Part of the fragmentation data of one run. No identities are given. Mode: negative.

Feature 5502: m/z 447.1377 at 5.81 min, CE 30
269.0348[1000] / 270.0356[53] / 401.1343[44]

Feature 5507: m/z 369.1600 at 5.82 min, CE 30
160.6807[1000] / 257.4720[987] / 83.3215[977] / 105.4827[900] / 85.0839[852]

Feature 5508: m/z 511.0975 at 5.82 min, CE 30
464.0962[1000] / 70.4191[974] / 492.1280[922] / 78.2374[834] / 60.2997[792] / 59.2005[788] / 62.8378[775] / 57.2333[765]

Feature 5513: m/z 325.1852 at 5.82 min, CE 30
325.1857[1000] / 256.7573[70] / 74.0951[59]

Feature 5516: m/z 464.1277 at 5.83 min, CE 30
61.9886[1000]

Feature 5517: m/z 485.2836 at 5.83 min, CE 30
485.2840[1000] / 53.9214[39]

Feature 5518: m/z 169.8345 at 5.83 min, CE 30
134.8659[1000] / 169.8354[423] / 132.8687[335] / 125.0248[304] / 144.8364[54]

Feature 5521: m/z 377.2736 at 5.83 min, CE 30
50.0291[1000] / 240.8302[907] / 106.8193[848]

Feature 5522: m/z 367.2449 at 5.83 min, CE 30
332.0079[1000] / 74.9883[719] / 282.1635[705]

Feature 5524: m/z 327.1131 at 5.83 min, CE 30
124.1459[1000] / 81.0543[925]

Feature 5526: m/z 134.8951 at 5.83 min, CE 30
134.8952[1000] / 134.8677[58] / 134.0478[10] / 134.9167[7] / 134.9220[7] / 134.9396[6]

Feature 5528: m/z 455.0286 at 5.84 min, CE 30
391.2353[1000] / 409.2452[978] / 419.0474[102] / 369.8132[76] / 113.0755[69] / 442.1676[69]

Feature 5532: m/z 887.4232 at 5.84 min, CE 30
485.2839[1000] / 486.2867[113]

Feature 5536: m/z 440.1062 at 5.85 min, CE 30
269.0347[1000] / 270.0357[483] / 271.0322[453] / 272.0344[125] / 375.1651[100] / 61.9888[87] / 116.9293[70] / 274.0107[61] / 188.8182[54]

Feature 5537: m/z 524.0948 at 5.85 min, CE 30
61.9886[1000] / 391.2374[412] / 392.2355[132] / 321.3828[60] / 489.9728[56] / 57.9251[55] / 68.9887[50]

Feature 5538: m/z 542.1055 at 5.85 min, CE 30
61.9886[1000] / 89.7487[55] / 73.5529[53] / 71.5462[52] / 76.4654[52] / 77.5294[50] / 95.9990[49] / 81.8049[47] / 67.8114[46] / 89.3928[46] / 119.6188[46]

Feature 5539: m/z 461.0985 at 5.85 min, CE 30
461.0993[1000] / 329.0013[395] / 347.0141[179] / 443.0826[66] / 449.0569[60] / 67.9996[54]

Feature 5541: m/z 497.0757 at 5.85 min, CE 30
461.0992[1000] / 462.1001[164] / 274.8824[76] / 347.0152[59]

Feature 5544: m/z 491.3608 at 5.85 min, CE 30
433.2649[1000] / 154.1221[155] / 68.9875[132] / 195.8617[126]

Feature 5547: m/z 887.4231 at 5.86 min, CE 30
485.2842[1000] / 486.2875[710] / 487.2897[190]

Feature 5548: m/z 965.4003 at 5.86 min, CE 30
485.2839[1000] / 486.2876[102]

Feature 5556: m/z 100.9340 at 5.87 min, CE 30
100.9341[1000] / 73.0298[19] / 59.0142[6]

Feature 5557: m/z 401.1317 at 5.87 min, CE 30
269.0348[1000] / 270.0351[85] / 251.0237[61]

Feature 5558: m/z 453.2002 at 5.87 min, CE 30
120.9606[1000] / 215.1121[169] / 79.9578[147] / 453.1998[117] / 243.1081[93] / 323.0643[92] / 295.0736[56] / 199.1174[50] / 285.3061[49] / 111.0260[49] / 54.0697[44]

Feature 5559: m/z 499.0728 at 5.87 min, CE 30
462.0994[1000] / 99.9179[469] / 394.1631[443] / 269.2162[439]

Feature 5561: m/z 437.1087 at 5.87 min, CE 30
269.0347[1000] / 270.0369[80] / 401.1332[65] / 152.9963[49]

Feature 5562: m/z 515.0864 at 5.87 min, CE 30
347.0121[1000] / 461.0995[231] / 348.0145[101]

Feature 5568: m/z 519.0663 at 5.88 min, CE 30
349.0110[1000] / 348.0132[480] / 463.0970[329] / 347.0134[276] / 462.1018[143] / 350.0098[139] / 362.6843[129]

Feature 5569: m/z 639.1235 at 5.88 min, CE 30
433.0667[1000] / 413.0611[920] / 453.0746[663] / 469.2134[632] / 382.3683[556] / 333.0354[490] / 373.0492[490] / 116.9294[447] / 209.7815[304] / 556.8003[304] / 123.9190[280] / 354.1409[280]

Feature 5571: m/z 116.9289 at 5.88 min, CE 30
116.9290[1000] / 99.9262[20]

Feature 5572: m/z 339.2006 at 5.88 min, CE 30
339.2010[1000] / 73.9462[8]

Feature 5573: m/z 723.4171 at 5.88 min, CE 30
723.4174[1000] / 643.4603[286] / 644.4662[44] / 628.4326[26] / 79.9575[21]

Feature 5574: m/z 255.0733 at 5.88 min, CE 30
207.4217[1000] / 50.8595[875]

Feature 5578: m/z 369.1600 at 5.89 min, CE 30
168.9903[1000] / 69.3610[360]

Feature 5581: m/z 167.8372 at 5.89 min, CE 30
132.8684[1000] / 167.8371[307]

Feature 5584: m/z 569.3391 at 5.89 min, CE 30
391.2362[1000] / 523.3315[96] / 392.2379[89] / 505.3311[52] / 501.0726[50] / 196.1279[43]

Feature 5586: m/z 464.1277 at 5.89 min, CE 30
61.9886[1000]

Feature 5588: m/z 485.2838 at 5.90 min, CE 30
485.2846[1000] / 329.0816[36] / 196.9873[30] / 189.9593[29] / 129.9878[29] / 191.7809[28]

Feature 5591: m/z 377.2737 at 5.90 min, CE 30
88.1008[1000] / 247.4816[994] / 81.0456[806]

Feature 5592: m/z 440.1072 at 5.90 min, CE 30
269.0352[1000] / 375.1653[959] / 376.1689[567] / 270.0373[536] / 271.0345[525] / 287.7979[304]

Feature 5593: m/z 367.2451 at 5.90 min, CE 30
149.6103[1000] / 100.7940[833] / 297.3241[792] / 67.5767[762] / 63.8559[680]

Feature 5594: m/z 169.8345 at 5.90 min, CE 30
134.8661[1000] / 169.8347[396] / 132.8680[313] / 125.0252[186] / 142.1658[52] / 53.9772[51]

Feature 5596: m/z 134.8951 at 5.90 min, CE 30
134.8952[1000] / 134.8679[48] / 134.0479[10] / 134.9223[8] / 134.9168[6] / 134.9397[5]

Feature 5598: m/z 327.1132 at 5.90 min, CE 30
50.3940[1000] / 112.7661[851] / 266.4833[798] / 243.6469[782] / 281.2839[760]

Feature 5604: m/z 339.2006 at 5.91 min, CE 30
283.2641[1000] / 331.4590[210] / 142.9757[206] / 72.2690[183] / 186.5009[178] / 181.4883[169] / 54.5636[164]

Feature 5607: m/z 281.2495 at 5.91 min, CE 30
281.2497[1000] / 73.0545[43]

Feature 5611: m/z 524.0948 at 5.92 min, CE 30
61.9886[1000] / 391.2354[448] / 392.2380[140] / 469.2118[45]

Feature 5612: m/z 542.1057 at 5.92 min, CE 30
61.9887[1000] / 135.2848[75] / 147.4735[75] / 106.5322[70] / 88.3675[69]

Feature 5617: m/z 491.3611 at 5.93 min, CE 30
433.2655[1000] / 434.2646[180] / 233.8914[101] / 105.8704[98] / 150.8386[92]

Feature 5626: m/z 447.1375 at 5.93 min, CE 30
269.0347[1000] / 270.0355[70] / 401.1311[42]

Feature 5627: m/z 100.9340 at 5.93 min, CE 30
100.9341[1000] / 73.0300[16] / 83.9312[6]

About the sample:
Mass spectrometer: Thermo Orbitrap Exploris 120
Study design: Psychrophilic and thermophilic bacterial isolates from raw cow milk were re-inoculated into sterilized milk to profile their metabolites. The study asks how the two groups differ in metabolic signatures relevant to milk spoilage and safety. Each isolate has one run per ion mode.
Preparation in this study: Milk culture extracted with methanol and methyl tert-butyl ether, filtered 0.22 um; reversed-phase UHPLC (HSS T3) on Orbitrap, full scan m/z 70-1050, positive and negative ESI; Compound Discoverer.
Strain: isolate BR2
Treatment: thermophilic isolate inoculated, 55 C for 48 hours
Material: sterilized milk culture
Group: thermophile
Method: negative ion mode
Dataset: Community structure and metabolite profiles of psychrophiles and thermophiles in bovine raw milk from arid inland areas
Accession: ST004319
